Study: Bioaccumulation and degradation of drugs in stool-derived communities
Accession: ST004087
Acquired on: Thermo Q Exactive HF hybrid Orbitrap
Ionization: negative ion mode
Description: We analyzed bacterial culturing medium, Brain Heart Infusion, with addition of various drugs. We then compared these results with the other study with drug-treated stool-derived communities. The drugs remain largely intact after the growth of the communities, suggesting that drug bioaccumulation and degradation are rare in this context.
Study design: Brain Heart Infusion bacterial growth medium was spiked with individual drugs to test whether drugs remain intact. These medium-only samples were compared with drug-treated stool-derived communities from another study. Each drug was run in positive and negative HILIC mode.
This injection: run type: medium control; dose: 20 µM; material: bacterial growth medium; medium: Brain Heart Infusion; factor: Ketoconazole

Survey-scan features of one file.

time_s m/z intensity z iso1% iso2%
66 148.062 7.8e5 - - -
66 519.159 7.6e5 - - -
66 507.153 1.6e5 - - -
66 232.932 1.9e5 - - -
66 143.034 1.8e5 - - -
66 381.020 1.5e5 - - -
66 131.071 1.4e5 - - -
67 600.271 1.4e5 - - -
67 167.082 1.4e5 - - -
67 229.952 1.3e5 - - -
67 320.099 2.2e5 - - -
67 472.188 1.8e5 - - -
67 475.182 1.7e5 - - -
67 317.135 1.5e5 - - -
68 487.187 1.2e6 1 27 -
68 202.108 7.7e5 - - -
68 263.080 2.3e5 - - -
68 295.053 2.2e5 - - -
68 147.029 1.3e6 - - -
68 455.215 1.2e6 1 22 -
68 117.043 1.1e6 - - -
68 101.024 6.1e5 - - -
68 228.100 2.2e5 - - -
68 206.013 2.2e5 - - -
68 509.169 1.6e5 - - -
68 327.029 2.5e5 - - -
68 238.049 2.4e5 - - -
68 477.197 1.8e5 - - -
68 367.112 1.4e5 - - -
68 372.214 1.4e5 - - -
69 230.067 3.9e5 - - -
69 142.050 2.5e5 - - -
69 350.149 1.3e5 - - -
69 174.077 1.3e6 1 9 -
69 168.066 1.1e6 1 9 -
69 196.072 2.6e5 - - -
69 316.065 2.2e5 - - -
69 500.216 1.5e5 - - -
70 201.051 2.1e5 - - -
70 273.146 2.1e5 - - -
70 169.061 2.0e5 - - -
70 502.231 1.9e5 - - -
70 126.055 1.4e5 - - -
70 265.068 1.3e5 - - -
70 371.055 1.3e5 - - -
70 376.165 5.6e5 1 25 -
70 203.997 5.4e5 - - -
70 182.093 3.5e5 - - -
70 403.184 2.3e5 - - -
70 296.125 2.1e5 - - -
70 248.078 2.0e5 - - -
71 279.018 1.5e5 - - -
71 211.072 1.3e6 - - -
71 179.038 3.3e5 - - -
71 364.152 1.7e5 - - -
71 210.088 1.6e5 - - -
71 213.124 6.9e5 1 13 -
71 175.061 6.8e5 - - -
71 226.120 4.3e5 - - -
71 310.097 3.2e5 - - -
71 171.946 3.1e5 - - -
71 78.918 2.9e5 - - -
71 160.841 1.8e5 - - -
71 378.162 1.7e5 - - -
71 189.059 1.5e5 - - -
71 164.035 1.4e5 - - -
71 314.115 1.3e5 - - -
72 258.092 3.1e5 - - -
72 335.092 2.7e5 - - -
72 269.115 2.4e5 - - -
72 157.011 2.0e5 - - -
72 454.181 1.5e5 - - -
73 80.916 8.5e5 - - -
73 326.111 2.0e5 - - -
74 317.948 1.4e5 - - -
74 239.077 1.6e5 - - -
74 319.946 1.6e5 - - -
74 204.041 1.0e6 1 11 -
74 345.121 5.5e5 - - -
74 354.046 2.3e5 - - -
74 160.051 1.4e5 - - -
74 227.170 1.4e5 - - -
75 299.115 1.4e6 1 19 -
75 88.040 7.4e5 - - -
75 320.125 6.6e5 1 19 -
75 149.045 5.6e5 - - -
75 195.051 3.1e5 - - -
75 131.034 2.5e5 - - -
75 356.044 2.4e5 - - -
75 333.083 1.9e5 - - -
75 227.039 2.3e5 - - -
75 204.791 2.0e5 - - -
76 309.046 2.3e5 - - -
76 381.039 5.0e5 1 20 -
77 227.165 2.8e5 - - -
77 311.044 2.7e5 - - -
77 527.227 2.0e5 - - -
77 287.004 7.3e5 1 16 101
77 229.119 6.0e5 1 14 -
77 379.041 5.7e5 - - -
77 257.114 5.7e5 1 13 -
77 341.191 3.9e5 - - -
77 435.189 3.5e5 1 29 -
77 224.988 3.3e5 - - -
77 373.173 3.2e5 - - -
77 226.986 3.1e5 - - -
77 307.030 2.5e5 - - -
77 321.071 1.7e5 - - -
77 568.300 1.6e5 - - -
77 259.055 1.5e5 - - -
77 430.174 1.4e5 - - -
77 367.004 1.3e5 - - -
77 183.113 4.9e5 - - -
77 309.028 2.8e5 - - -
77 276.120 2.2e5 - - -
77 227.117 1.5e5 - - -
77 241.758 1.3e5 - - -
78 223.080 2.4e5 - - -
78 117.042 2.0e5 - - -
78 339.120 1.6e5 - - -
78 116.996 1.5e5 - - -
78 102.055 1.5e6 - - -
78 444.181 1.7e5 - - -
78 338.136 1.7e5 - - -
78 182.824 1.6e5 - - -
78 89.043 1.4e5 - - -
79 239.140 1.6e5 - - -
79 261.109 1.6e5 - - -
79 478.203 1.3e5 - - -
79 358.162 3.1e5 - - -
79 275.981 1.7e5 - - -
79 450.189 1.6e5 - - -
80 294.689 5.3e5 - - -
80 396.096 4.1e5 - - -
80 335.110 2.7e5 - - -
80 297.028 2.6e5 - - -
80 505.168 1.7e5 - - -
80 229.976 1.6e5 - - -
80 341.054 1.6e5 - - -
80 287.705 1.6e5 - - -
80 454.084 1.3e5 - - -
80 314.172 6.9e5 1 14 -
80 177.040 5.9e5 - - -
80 182.045 5.5e5 - - -
80 204.051 5.4e5 - - -
80 250.739 5.1e5 - - -
80 394.099 5.1e5 - - -
80 197.093 2.6e5 - - -
80 375.605 2.6e5 - - -
80 292.691 2.3e5 - - -
80 140.985 2.2e5 - - -
80 251.023 2.2e5 - - -
80 331.655 1.9e5 - - -
80 285.708 1.8e5 - - -
80 198.038 1.8e5 - - -
80 222.765 1.8e5 - - -
80 301.769 1.6e5 3 72 -
80 329.658 1.5e5 - - -
80 339.057 1.5e5 - - -
80 224.763 1.3e5 - - -
80 296.687 5.1e5 - - -
80 331.012 5.1e5 - - -
80 380.146 5.0e5 1 20 -
80 250.057 4.4e5 - - -
80 252.737 3.3e5 - - -
80 206.789 3.1e5 - - -
80 248.741 2.2e5 - - -
80 298.684 2.0e5 - - -
80 133.043 1.9e5 - - -
80 289.012 1.7e5 - - -
80 208.786 1.7e5 - - -
80 196.061 1.7e5 - - -
80 341.016 1.5e5 - - -
80 373.607 1.4e5 - - -
80 341.136 1.4e5 - - -
80 345.719 1.4e5 - - -
80 215.067 1.3e5 - - -
81 477.199 4.2e5 - - -
81 230.970 1.4e5 - - -
81 281.999 1.3e5 - - -
81 283.978 7.1e5 - - -
81 285.976 6.3e5 - - -
81 329.014 4.6e5 - - -
81 507.165 1.9e5 - - -
81 283.996 1.4e5 - - -
82 219.077 7.7e5 1 15 -
82 171.041 6.8e5 - - -
82 239.004 5.6e5 - - -
82 114.019 3.7e5 - - -
82 287.994 1.6e5 - - -
82 108.045 1.3e5 - - -
82 214.975 1.3e5 - - -
82 257.024 1.3e5 - - -
82 241.002 5.0e5 - - -
82 199.108 3.8e5 - - -
83 296.097 4.2e5 - - -
83 476.187 1.3e5 - - -
83 243.099 1.2e6 - - -
83 61.987 6.4e5 - - -
83 356.147 3.8e5 - - -
83 387.189 3.4e5 - - -
83 432.163 2.9e5 - - -
83 338.109 2.8e5 - - -
83 285.065 2.5e5 - - -
83 227.168 2.5e5 - - -
83 307.012 2.2e5 - - -
83 305.014 1.9e5 - - -
83 438.200 1.6e5 - - -
83 337.004 1.4e5 - - -
83 283.104 1.3e5 - - -
83 453.200 8.3e5 1 25 -
83 262.039 3.1e5 - - -
83 489.200 2.8e5 1 33 -
83 361.162 2.6e5 - - -
83 226.085 1.9e5 - - -
83 248.078 1.4e5 - - -
83 523.184 1.4e5 - - -
84 293.136 5.8e5 1 14 -
84 475.184 5.3e5 - - -
84 385.173 3.8e5 - - -
84 133.055 3.7e5 - - -
84 250.091 3.6e5 - - -
84 273.070 2.5e5 - - -
84 271.021 1.7e5 - - -
84 451.184 1.2e6 1 24 -
84 159.046 5.2e5 - - -
84 359.146 2.8e5 - - -
84 165.066 2.1e5 - - -
84 466.147 1.4e5 - - -
85 426.244 3.1e5 - - -
85 202.018 2.9e5 - - -
85 430.147 2.9e5 - - -
85 511.183 2.2e5 - - -
85 406.162 2.0e5 - - -
85 421.173 1.5e5 - - -
85 271.094 1.3e5 - - -
85 487.184 3.4e5 - - -
85 240.028 2.9e5 - - -
85 332.021 2.9e5 - - -
85 181.098 2.7e5 - - -
85 383.146 2.3e5 - - -
85 162.048 2.1e5 - - -
85 182.057 2.1e5 - - -
85 395.146 2.0e5 - - -
85 275.095 1.6e5 - - -
85 116.920 1.5e5 - - -
85 427.184 1.3e5 - - -
85 382.162 6.2e5 1 18 -
85 267.109 5.4e5 - - -
85 167.001 3.2e5 - - -
85 325.013 3.0e5 - - -
85 436.184 2.9e5 - - -
85 226.995 2.3e5 - - -
85 157.061 1.6e5 - - -
85 361.125 1.6e5 - - -
85 295.103 1.5e5 - - -
85 160.080 1.4e5 - - -
85 270.059 1.4e5 - - -
85 190.051 1.3e5 - - -
86 411.225 7.0e5 - - -
86 270.099 3.3e5 - - -
86 247.044 3.3e5 - - -
86 215.973 3.1e5 - - -
86 316.152 3.0e5 - - -
86 290.125 2.9e5 - - -
86 293.076 2.1e5 - - -
86 158.050 1.7e5 - - -
86 289.039 1.3e5 - - -
86 314.115 1.2e6 1 24 -
86 263.071 1.1e6 1 12 -
86 201.088 5.2e5 - - -
86 232.975 2.5e5 - - -
86 273.109 2.1e5 - - -
86 358.199 1.7e5 - - -
86 274.130 1.6e5 - - -
86 89.008 1.4e5 - - -
87 313.141 4.2e5 - - -
87 367.162 3.3e5 1 32 -
87 303.083 2.3e5 - - -
87 257.078 2.2e5 - - -
87 96.008 2.1e5 - - -
87 306.120 1.8e5 - - -
87 391.136 1.7e5 - - -
87 313.104 1.3e5 - - -
87 113.035 5.8e5 - - -
87 222.974 4.9e5 - - -
87 199.061 2.3e5 - - -
87 336.130 2.0e5 - - -
87 213.088 1.9e5 - - -
87 198.077 1.8e5 - - -
87 126.066 1.8e5 - - -
87 384.178 1.8e5 - - -
87 412.228 1.5e5 - - -
87 301.997 1.5e5 - - -
87 344.146 1.4e5 - - -
88 182.996 5.5e5 - - -
88 388.188 2.4e5 - - -
88 246.065 2.3e5 - - -
88 224.055 1.4e5 - - -
88 238.049 1.3e5 - - -
88 216.051 2.5e5 - - -
88 259.094 1.9e5 - - -
88 408.145 1.5e5 - - -
88 125.046 9.4e5 - - -
88 133.079 9.3e5 - - -
88 156.103 4.5e5 - - -
88 156.031 3.6e5 - - -
88 113.008 2.5e5 - - -
89 339.123 2.2e5 - - -
89 298.104 1.5e5 - - -
89 410.160 1.5e5 - - -
89 311.169 1.4e5 - - -
89 216.088 1.4e6 1 9 -
89 203.082 2.0e5 - - -
89 245.045 1.7e5 - - -
90 248.033 5.3e5 - - -
90 246.088 4.8e5 - - -
90 316.107 4.8e5 - - -
90 369.131 3.6e5 - - -
90 218.026 1.9e5 - - -
90 275.052 1.3e5 - - -
90 162.838 1.3e5 - - -
90 176.082 2.8e5 - - -
90 250.030 1.8e5 - - -
90 181.061 1.3e5 - - -
90 346.115 5.0e5 1 19 -
90 326.050 4.0e5 - - -
90 152.035 2.8e5 - - -
90 256.838 1.9e5 - - -
91 196.072 5.2e5 - - -
91 258.062 4.3e5 - - -
91 333.083 2.7e5 - - -
91 300.073 2.3e5 - - -
91 179.034 1.9e5 - - -
91 296.042 1.6e5 - - -
91 201.038 1.4e5 - - -
91 454.184 4.9e5 1 23 -
91 398.194 1.9e5 - - -
91 230.050 1.8e5 - - -
92 133.077 7.2e5 - - -
92 248.024 4.7e5 - - -
92 310.120 4.4e5 1 21 -
92 133.057 2.6e5 - - -
92 424.176 7.1e5 - - -
92 200.056 4.0e5 - - -
92 223.020 2.7e5 - - -
92 183.041 1.4e5 - - -
92 186.023 1.3e5 - - -
93 270.066 4.0e5 - - -
93 277.185 2.4e5 - - -
93 305.216 1.7e5 - - -
93 235.926 1.6e5 - - -
93 170.029 1.5e5 - - -
93 291.200 2.0e5 - - -
93 362.092 1.5e5 - - -
94 215.103 7.9e5 - - -
94 113.988 3.8e5 - - -
94 252.948 2.7e5 - - -
94 376.181 2.6e5 - - -
94 209.066 1.7e5 - - -
94 155.046 1.4e5 - - -
94 425.180 1.4e5 - - -
94 86.993 1.4e5 - - -
94 189.034 9.9e5 - - -
94 500.225 2.5e5 - - -
94 232.939 2.1e5 - - -
94 264.088 1.9e5 - - -
94 87.022 1.8e5 - - -
94 270.110 1.7e5 - - -
95 172.061 1.1e6 - - -
95 224.104 2.4e5 - - -
95 431.161 1.9e5 - - -
95 430.219 1.6e5 - - -
95 357.080 1.4e5 - - -
95 214.108 3.6e5 - - -
95 184.043 3.4e5 - - -
95 302.092 2.6e5 - - -
95 165.019 2.2e5 - - -
96 236.056 7.0e5 1 17 -
96 321.109 4.1e5 1 21 -
96 128.071 3.3e5 - - -
96 470.160 3.0e5 - - -
96 187.022 2.1e5 - - -
96 460.230 1.6e5 - - -
96 278.100 1.4e5 - - -
96 239.015 1.4e5 - - -
96 362.149 4.7e5 - - -
96 121.038 3.5e5 - - -
96 261.079 2.5e5 - - -
96 189.040 2.1e5 - - -
96 80.964 2.0e5 - - -
96 267.010 1.5e5 - - -
96 68.995 1.3e6 - - -
96 61.987 9.4e5 - - -
96 101.024 9.2e5 - - -
96 129.019 7.7e5 - - -
96 239.077 6.8e5 - - -
96 112.963 3.7e5 - - -
96 191.001 3.7e5 - - -
96 159.007 3.2e5 - - -
